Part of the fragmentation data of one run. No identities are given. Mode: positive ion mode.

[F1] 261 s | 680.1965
mz,intensity
51.0184,4
89.0601,6
139.9367,5
156.9032,6
328.1151,11
335.3672,6
335.3997,10
629.8732,7
634.1849,9
662.1884,10
680.1984,100

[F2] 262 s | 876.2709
mz,intensity
131.0492,10
148.0783,6
306.0755,8
324.0890,10
370.1282,24
465.2589,7
548.1462,7
707.7039,6
876.2695,100

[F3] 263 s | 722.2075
mz,intensity
51.9102,4
53.0810,4
80.0088,5
121.0288,9
161.8399,5
249.0169,6
271.9007,6
335.3902,10
370.1285,11
384.1938,6
462.1213,7
676.2050,12
722.2059,100

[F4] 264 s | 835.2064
mz,intensity
73.0004,1
74.9389,1
190.0869,2
271.0599,100
283.0611,2
336.0192,1
337.0690,3
379.0832,2
397.0919,2
403.1036,10
412.2611,2
415.1033,2
449.2750,2
457.0909,4
481.0939,2
523.1017,2
541.1117,4
553.1135,18
583.1229,21
607.1230,24
619.1220,2
637.1361,4
649.1332,6
667.1428,9
674.3072,2
685.1546,10
715.1664,2
739.1650,5

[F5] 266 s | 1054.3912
mz,intensity
137.0596,8
175.0750,3
203.0701,56
215.0700,3
233.0808,2
271.0963,1
311.1270,3
339.0879,1
339.1223,38
357.1328,100
645.0294,1

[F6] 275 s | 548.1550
mz,intensity
73.9018,1
84.9751,1
87.0444,3
103.0519,1
121.0289,2
146.0601,1
147.0439,1
164.0708,1
184.8103,1
220.0967,2
232.0970,1
249.0985,3
250.1069,2
284.0910,4
306.0765,13
324.0853,3
370.1280,26
402.1183,1
410.1243,1
428.1299,1
462.1177,9
548.1543,100

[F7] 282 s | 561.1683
mz,intensity
82.9173,2
137.0594,5
219.0182,5
237.0283,4
241.7604,3
306.2422,4
335.4027,4
369.1006,6
381.1012,3
387.1122,21
399.0583,2
399.1113,12
405.1251,15
417.1223,25
435.1323,11
531.1524,10
561.1682,100

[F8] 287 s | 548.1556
mz,intensity
87.0447,2
115.8604,1
220.0966,4
249.0992,9
250.1064,3
276.9269,2
280.0596,2
284.0919,3
306.0766,13
324.0863,2
370.1282,11
402.1210,7
428.1366,2
462.1162,10
523.7933,1
548.1533,100

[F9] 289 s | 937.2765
mz,intensity
97.0288,18
137.0597,15
145.0285,7
167.0340,17
175.0388,8
177.0544,100
179.0701,15
201.0548,10
219.0651,7
221.0814,11
245.0799,13
257.0810,7
283.0594,19
291.0859,15
297.0750,6
313.0703,57
325.1078,14
335.4013,6
337.0710,41
337.1071,8
355.1178,11
361.0714,6
367.0831,27
373.1278,11
379.0813,18
397.0905,21
415.1023,39
433.1126,40

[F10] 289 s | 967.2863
mz,intensity
97.0288,17
137.0595,14
145.0287,8
161.0598,5
167.0336,12
175.0388,7
177.0546,100
179.0700,11
201.0549,9
219.0649,6
221.0809,8
245.0805,13
257.0805,5
291.0854,7
313.0703,26
325.1057,12
329.0652,5
337.1068,5
343.0808,56
355.1173,7
367.0816,35
373.1282,8
391.0806,4
397.0914,25
409.0905,16
427.1014,23
445.1134,34
463.1231,37

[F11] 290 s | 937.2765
mz,intensity
97.0288,17
137.0597,15
145.0283,5
167.0336,13
175.0395,5
177.0544,100
179.0703,12
183.1272,5
193.0487,5
201.0549,11
219.0647,8
221.0806,10
245.0812,11
257.0806,6
283.0586,23
291.0871,11
313.0710,47
325.1072,11
337.0713,28
337.1062,6
355.1163,9
367.0805,23
373.1270,6
379.0795,20
397.0908,25
415.1014,39
433.1128,32
491.8193,5

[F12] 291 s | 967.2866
mz,intensity
97.0287,17
137.0597,12
145.0280,10
151.0750,6
161.0596,6
167.0339,14
175.0390,7
177.0546,100
179.0702,10
201.0539,6
221.0807,6
227.0715,4
245.0805,10
257.0807,5
291.0854,10
313.0702,28
325.1076,10
329.0638,5
337.1069,8
343.0809,57
355.1179,6
367.0801,34
373.1280,5
397.0914,23
409.0905,18
427.1012,26
445.1112,32
463.1228,33

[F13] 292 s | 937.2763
mz,intensity
97.0286,15
137.0596,11
145.0284,11
161.0597,6
167.0341,15
177.0544,100
179.0704,12
201.0540,6
219.0649,12
221.0790,6
231.0658,6
245.0804,11
258.0884,5
275.0896,5
283.0608,21
291.0857,11
313.0702,55
323.0925,7
325.1080,11
337.0708,32
337.1072,7
355.1168,9
367.0812,24
379.0794,13
397.0905,20
415.1025,36
433.1124,36
841.9130,4

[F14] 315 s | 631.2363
mz,intensity
82.9322,2
152.0386,2
258.0482,2
405.3146,4
412.1490,16
413.1592,2
451.3182,4
487.1949,5
539.2255,2
569.2358,36
586.8190,2
608.4641,2
631.2354,100

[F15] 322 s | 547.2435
mz,intensity
59.0169,5
114.0153,7
119.1011,6
294.0888,13
307.0971,10
311.1248,10
321.1143,8
325.1069,8
337.1073,9
339.1222,9
341.1368,30
367.1181,28
369.1337,22
385.1287,15
385.1873,10
473.0792,7
547.2471,100

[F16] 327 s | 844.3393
mz,intensity
110.8638,5
121.0285,38
121.0652,15
131.0495,47
137.0595,29
149.0595,30
163.0752,68
177.0910,100
195.1027,7
221.1175,49
249.1114,10
299.1296,8
311.1278,22
313.1431,15
325.1448,12
331.1528,22
341.1378,14
343.1542,32
353.1373,9
355.1542,18
385.0779,6
389.7365,7
461.1967,16
473.1950,23
546.3387,6
551.3909,7
644.4749,6
801.9559,6

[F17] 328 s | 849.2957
mz,intensity
136.0564,6
147.0436,6
271.1830,7
382.6944,7
423.7259,7
545.1990,100
591.0660,8
746.5215,11

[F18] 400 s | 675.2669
mz,intensity
57.0206,2
82.9311,2
82.9358,2
148.0426,2
194.8048,2
244.9575,2
335.6732,6
424.8296,3
515.8301,3
643.2378,7
644.2471,13
657.2586,11
675.2659,100

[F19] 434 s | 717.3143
mz,intensity
64.9361,2
74.0225,2
135.9133,2
181.1218,3
619.2383,8
643.2401,13
644.2458,17
645.2524,4
699.3018,9
717.3128,100

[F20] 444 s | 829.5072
mz,intensity
156.0864,3
184.0727,4
333.2030,11
421.2385,3
519.2919,28
551.2837,10
571.4322,3
639.8072,3
733.7921,3
829.5059,100

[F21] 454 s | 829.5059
mz,intensity
61.0291,1
73.0292,1
85.0290,1
160.1217,1
184.0733,1
333.1511,3
333.2035,6
335.2592,2
355.9798,1
399.4910,1
418.1170,1
519.2923,28
551.2823,13
718.3700,1
731.4290,2
746.3335,2
829.5063,100

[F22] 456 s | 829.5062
mz,intensity
61.0293,1
67.0549,1
81.0703,1
85.0291,1
91.0393,1
93.0705,1
95.0858,1
127.0389,1
184.0735,1
199.0228,1
243.0828,1
247.7241,1
333.1521,2
333.2033,7
335.2585,1
418.1143,2
419.1151,1
453.2113,1
519.2928,26
551.2823,12
658.1232,1
667.4586,1
731.4329,1
783.4740,1
829.5063,100

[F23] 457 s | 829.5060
mz,intensity
67.0549,1
85.0288,1
91.0390,1
95.0860,1
97.0289,1
99.0446,1
129.8994,1
134.0464,1
184.0727,1
239.0652,1
243.0826,1
329.0266,1
333.1515,2
333.2032,6
335.2569,1
418.1130,1
422.4782,1
497.3084,1
519.2924,26
519.3705,1
551.2829,12
667.4549,1
731.4294,1
829.5063,100

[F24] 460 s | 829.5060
mz,intensity
85.0559,1
91.0392,2
91.0447,1
95.0858,1
184.0728,2
193.1380,1
310.2874,1
333.1509,3
333.2026,7
453.2089,1
519.2924,23
527.1141,1
551.2827,15
667.4586,1
670.6913,1
731.4370,2
746.2180,1
746.3634,1
829.5059,100

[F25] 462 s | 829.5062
mz,intensity
91.0394,2
111.8704,2
116.8986,2
184.0727,4
323.2375,2
333.1507,5
333.2042,5
335.2581,2
365.2875,2
418.2098,2
519.2931,19
551.2833,17
731.4246,2
746.2982,2
829.5057,100

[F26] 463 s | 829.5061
mz,intensity
184.0731,3
292.2626,1
331.9858,1
333.1507,3
333.2025,2
519.2933,16
520.2942,2
551.2834,21
703.4012,2
731.4317,2
746.2841,2
788.2983,2
829.5054,100

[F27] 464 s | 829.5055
mz,intensity
94.8633,1
109.0136,1
148.9614,1
152.0861,1
184.0735,4
279.9977,1
333.1501,2
333.2022,4
519.2927,17
551.2828,19
703.4069,2
731.4449,2
829.5050,100

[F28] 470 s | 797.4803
mz,intensity
102.1287,2
146.0701,3
184.0730,15
193.2258,3
357.7589,3
359.2206,3
401.2295,100
401.2825,5
419.2397,65
475.4030,3
617.3900,3
670.6317,4
737.4518,5
746.3226,4
755.3654,3
797.4796,69

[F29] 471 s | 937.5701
mz,intensity
76.0088,2
131.0745,2
210.1379,2
253.1336,6
404.1963,36
432.1938,14
447.2826,3
460.1873,11
468.7934,3
491.2000,4
492.2122,78
505.2288,2
522.2332,3
523.2337,30
525.2144,3
539.2272,5
540.2345,3
549.2146,4
581.2385,4
599.1630,4
599.2504,41
609.2361,10
627.2444,100
641.2582,3
659.2700,64
747.5217,5
937.5706,12

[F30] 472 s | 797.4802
mz,intensity
79.1011,2
109.1015,2
171.0131,3
184.0734,18
185.0760,3
236.0823,2
341.2068,5
359.2184,3
401.2297,100
419.2405,56
419.2971,3
475.3994,3
737.4590,5
797.4792,89

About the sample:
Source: Vitex agnus-castus
MS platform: Orbitrap Fusion
This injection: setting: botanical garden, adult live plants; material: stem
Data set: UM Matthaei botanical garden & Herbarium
